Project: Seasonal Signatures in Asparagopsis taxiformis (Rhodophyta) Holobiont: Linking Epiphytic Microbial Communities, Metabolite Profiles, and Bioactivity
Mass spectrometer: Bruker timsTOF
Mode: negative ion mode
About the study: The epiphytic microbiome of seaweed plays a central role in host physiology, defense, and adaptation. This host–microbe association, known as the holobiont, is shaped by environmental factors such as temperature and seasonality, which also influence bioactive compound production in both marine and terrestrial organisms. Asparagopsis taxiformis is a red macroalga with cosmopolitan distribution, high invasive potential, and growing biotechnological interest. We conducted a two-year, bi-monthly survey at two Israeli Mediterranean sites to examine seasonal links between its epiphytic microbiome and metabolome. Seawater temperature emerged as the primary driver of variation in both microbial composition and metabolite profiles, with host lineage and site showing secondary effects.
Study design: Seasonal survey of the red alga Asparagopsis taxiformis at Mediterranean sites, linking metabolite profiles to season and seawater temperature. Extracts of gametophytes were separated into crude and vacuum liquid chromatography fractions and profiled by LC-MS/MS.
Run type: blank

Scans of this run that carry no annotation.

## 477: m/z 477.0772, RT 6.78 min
Major (> 25 %)	265.1483
Moderate (5–25 %)	266.1447; 266.1537; 330.8672

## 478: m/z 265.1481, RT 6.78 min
Major (> 25 %)	265.1473

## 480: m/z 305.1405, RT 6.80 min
Major (> 25 %)	265.1477; 294.9070

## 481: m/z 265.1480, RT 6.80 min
Major (> 25 %)	265.1478
Minor (≤ 5 %)	238.9310

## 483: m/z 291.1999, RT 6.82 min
Major (> 25 %)	291.1998

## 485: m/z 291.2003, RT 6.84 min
Major (> 25 %)	291.2008
Moderate (5–25 %)	235.1220

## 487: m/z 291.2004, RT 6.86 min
Major (> 25 %)	290.1784; 291.2011

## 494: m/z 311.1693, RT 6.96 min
Major (> 25 %)	311.1679
Moderate (5–25 %)	188.9398

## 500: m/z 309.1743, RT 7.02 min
Major (> 25 %)	309.1742
Moderate (5–25 %)	204.9142

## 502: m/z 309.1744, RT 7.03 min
Major (> 25 %)	309.1748
Minor (≤ 5 %)	188.9410; 204.9022; 222.7000

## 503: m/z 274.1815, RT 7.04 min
Major (> 25 %)	188.9398; 217.1117; 218.1120
Moderate (5–25 %)	274.1837

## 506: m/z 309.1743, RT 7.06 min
Major (> 25 %)	309.1745
Minor (≤ 5 %)	122.9763; 188.9354; 188.9412

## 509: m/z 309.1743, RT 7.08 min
Major (> 25 %)	309.1741
Minor (≤ 5 %)	127.8606; 188.9382; 271.0575

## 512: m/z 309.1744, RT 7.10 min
Major (> 25 %)	309.1743
Minor (≤ 5 %)	188.9400; 224.9093

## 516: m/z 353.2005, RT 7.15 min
Major (> 25 %)	353.1991

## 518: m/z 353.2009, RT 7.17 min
Major (> 25 %)	353.2001

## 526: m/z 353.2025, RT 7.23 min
Major (> 25 %)	353.2004
Moderate (5–25 %)	122.9733; 228.9321

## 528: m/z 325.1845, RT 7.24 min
Major (> 25 %)	325.1846
Moderate (5–25 %)	183.0109

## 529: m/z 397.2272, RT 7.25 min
Major (> 25 %)	397.2246
Moderate (5–25 %)	294.9040

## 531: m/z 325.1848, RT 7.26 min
Major (> 25 %)	325.1855

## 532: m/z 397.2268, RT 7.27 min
Major (> 25 %)	397.2264
Moderate (5–25 %)	245.1156

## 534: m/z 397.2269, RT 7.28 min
Major (> 25 %)	397.2243
Moderate (5–25 %)	162.1034

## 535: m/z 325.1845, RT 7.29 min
Major (> 25 %)	325.1868
Moderate (5–25 %)	183.0117

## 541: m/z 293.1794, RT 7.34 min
Major (> 25 %)	188.9390; 220.1459; 221.1544; 236.1023; 293.1813
Moderate (5–25 %)	235.1258

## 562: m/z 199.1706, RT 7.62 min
Major (> 25 %)	199.1692
Moderate (5–25 %)	135.0461

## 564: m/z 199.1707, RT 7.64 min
Major (> 25 %)	199.1702

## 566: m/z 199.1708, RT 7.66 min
Major (> 25 %)	199.1716

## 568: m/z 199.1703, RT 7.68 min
Major (> 25 %)	199.1688

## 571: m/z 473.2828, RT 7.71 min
Major (> 25 %)	473.2830

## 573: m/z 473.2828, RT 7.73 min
Major (> 25 %)	473.2820
Moderate (5–25 %)	366.8405; 388.8231

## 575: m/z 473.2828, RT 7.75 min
Major (> 25 %)	473.2825
Minor (≤ 5 %)	310.8793

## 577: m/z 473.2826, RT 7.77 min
Major (> 25 %)	473.2812
Moderate (5–25 %)	205.1557; 363.7363; 388.8287

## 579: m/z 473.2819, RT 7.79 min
Major (> 25 %)	473.2814
Moderate (5–25 %)	224.9032; 388.8200

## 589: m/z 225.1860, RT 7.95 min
Major (> 25 %)	225.1862

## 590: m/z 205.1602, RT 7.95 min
Major (> 25 %)	205.1609

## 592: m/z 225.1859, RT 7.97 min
Major (> 25 %)	118.9434; 225.1838
Moderate (5–25 %)	207.1758

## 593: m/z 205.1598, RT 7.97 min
Major (> 25 %)	205.1602

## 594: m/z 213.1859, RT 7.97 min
Major (> 25 %)	195.1791; 213.1863

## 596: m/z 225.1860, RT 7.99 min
Major (> 25 %)	225.1837
Moderate (5–25 %)	171.0703

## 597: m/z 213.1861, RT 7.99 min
Major (> 25 %)	213.1863

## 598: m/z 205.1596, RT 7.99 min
Major (> 25 %)	205.1593

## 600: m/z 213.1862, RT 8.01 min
Major (> 25 %)	213.1857

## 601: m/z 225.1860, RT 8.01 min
Major (> 25 %)	198.9389; 225.1869
Moderate (5–25 %)	140.9093

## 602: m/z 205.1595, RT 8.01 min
Major (> 25 %)	205.1602

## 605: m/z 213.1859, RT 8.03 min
Major (> 25 %)	213.1846

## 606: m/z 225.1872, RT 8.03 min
Major (> 25 %)	126.9063; 225.1873

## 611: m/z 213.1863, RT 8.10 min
Major (> 25 %)	213.1845

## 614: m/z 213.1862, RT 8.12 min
Major (> 25 %)	213.1844
Moderate (5–25 %)	195.1765

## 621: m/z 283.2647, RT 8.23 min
Major (> 25 %)	283.2652

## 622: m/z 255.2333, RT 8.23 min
Major (> 25 %)	255.2338

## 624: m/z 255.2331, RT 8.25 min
Major (> 25 %)	255.2340

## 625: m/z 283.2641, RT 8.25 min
Major (> 25 %)	283.2640
Moderate (5–25 %)	283.2402

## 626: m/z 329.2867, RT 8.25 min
Major (> 25 %)	329.2883
Moderate (5–25 %)	283.2652; 311.2780; 313.2559
Minor (≤ 5 %)	228.9332; 244.8735; 246.9020; 284.2672

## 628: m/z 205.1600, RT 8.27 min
Major (> 25 %)	205.1599
Minor (≤ 5 %)	189.1312

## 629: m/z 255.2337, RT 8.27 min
Major (> 25 %)	255.2318

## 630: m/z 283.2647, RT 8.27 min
Major (> 25 %)	283.2635
Moderate (5–25 %)	236.2017

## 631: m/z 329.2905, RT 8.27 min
Major (> 25 %)	329.2883
Moderate (5–25 %)	283.2621; 284.2668; 311.2743; 313.2568
Minor (≤ 5 %)	314.2665

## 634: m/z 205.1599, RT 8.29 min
Major (> 25 %)	205.1599
Minor (≤ 5 %)	189.1273

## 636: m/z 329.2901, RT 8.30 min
Major (> 25 %)	329.2862
Moderate (5–25 %)	283.2645; 311.2776; 313.2580

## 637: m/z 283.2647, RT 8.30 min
Major (> 25 %)	283.2640
